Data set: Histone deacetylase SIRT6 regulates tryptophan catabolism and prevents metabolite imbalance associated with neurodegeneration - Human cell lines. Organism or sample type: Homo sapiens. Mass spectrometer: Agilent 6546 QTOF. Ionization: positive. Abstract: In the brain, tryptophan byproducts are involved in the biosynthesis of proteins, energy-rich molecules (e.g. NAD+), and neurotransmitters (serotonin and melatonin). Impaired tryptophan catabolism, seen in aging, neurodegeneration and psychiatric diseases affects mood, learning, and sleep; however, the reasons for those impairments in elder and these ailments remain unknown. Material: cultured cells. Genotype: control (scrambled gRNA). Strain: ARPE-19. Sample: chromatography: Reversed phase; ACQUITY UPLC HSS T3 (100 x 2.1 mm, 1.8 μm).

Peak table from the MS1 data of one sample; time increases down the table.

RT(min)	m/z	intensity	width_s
7.07	949.586	2.2e4	11
7.07	918.190	2.1e4	10
7.07	676.584	1.9e4	5
7.07	942.464	1.9e4	6
7.07	942.320	1.9e4	5
7.09	870.669	9.5e4	5
7.09	457.111	8.9e4	6
7.09	254.102	6.1e4	5
7.09	538.780	6.0e4	5
7.09	538.529	5.5e4	4
7.09	753.662	5.4e4	9
7.09	676.919	5.2e4	6
7.09	366.163	5.2e4	5
7.09	875.460	5.1e4	11
7.09	676.807	4.5e4	5
7.09	344.181	4.3e4	6
7.09	879.104	4.3e4	9
7.09	950.021	4.2e4	6
7.09	875.747	3.9e4	13
7.09	431.025	3.9e4	5
7.09	431.226	3.9e4	6
7.09	875.604	3.9e4	13
7.09	950.164	3.4e4	8
7.09	879.442	3.3e4	6
7.09	877.459	3.2e4	14
7.09	878.937	3.0e4	8
7.09	676.695	3.0e4	5
7.09	950.308	2.9e4	9
7.09	677.253	2.6e4	6
7.09	764.034	2.5e4	8
7.09	950.451	2.4e4	8
7.09	877.175	2.3e4	14
7.09	831.264	2.0e4	9
7.09	718.371	1.8e4	8
7.09	996.513	1.8e4	8
7.09	763.905	1.7e4	6
7.11	872.894	8.8e4	11
7.11	875.319	6.2e4	10
7.11	753.805	5.1e4	9
7.11	877.603	4.3e4	11
7.11	753.948	3.9e4	8
7.11	830.428	3.2e4	9
7.11	754.092	3.1e4	8
7.11	711.939	2.0e4	8
7.14	874.893	1.5e5	11
7.14	873.038	1.2e5	11
7.14	875.035	1.1e5	11
7.14	875.177	7.2e4	11
7.14	153.139	6.8e4	4
7.14	917.337	5.0e4	9
7.14	917.193	4.9e4	9
7.14	917.479	4.5e4	10
7.14	877.749	4.4e4	14
7.14	917.051	3.7e4	9
7.14	917.622	3.7e4	10
7.14	917.763	3.6e4	15
7.14	753.519	3.3e4	9
7.14	917.908	2.8e4	9
7.14	848.753	2.6e4	5
7.14	916.763	2.6e4	10
7.14	990.206	2.2e4	5
7.14	848.603	2.1e4	10
7.14	848.894	1.9e4	5
7.14	882.175	1.8e4	8
7.14	765.782	1.7e4	8
7.16	515.218	1.6e5	6
7.16	275.146	1.4e5	5
7.16	764.288	8.1e4	9
7.16	191.626	6.7e4	5
7.16	764.161	4.1e4	9
7.16	363.162	3.2e4	5
7.16	712.083	2.7e4	10
7.16	879.459	2.6e4	9
7.16	263.140	2.6e4	13
7.18	764.413	1.3e5	8
7.18	178.061	9.9e4	6
7.18	878.184	5.6e4	10
7.18	878.468	5.4e4	10
7.18	877.893	5.1e4	14
7.18	537.199	3.9e4	5
7.18	879.176	3.3e4	14
7.18	401.203	2.1e4	8
7.18	877.039	2.0e4	8
7.18	885.180	1.9e4	6
7.18	881.745	1.8e4	8
7.18	953.743	1.7e4	5
7.20	212.089	1.1e5	5
7.20	320.590	9.7e4	5
7.20	259.114	6.3e4	6
7.20	878.039	5.7e4	11
7.20	878.326	5.1e4	11
7.20	878.609	4.3e4	14
7.20	409.204	2.0e4	8
7.22	360.212	3.3e4	5
7.22	433.204	3.0e4	6
7.22	320.124	2.4e4	5
7.24	208.133	1.1e5	5
7.24	262.118	5.2e4	5
7.24	59.049	3.5e4	6
7.24	117.091	3.4e4	5
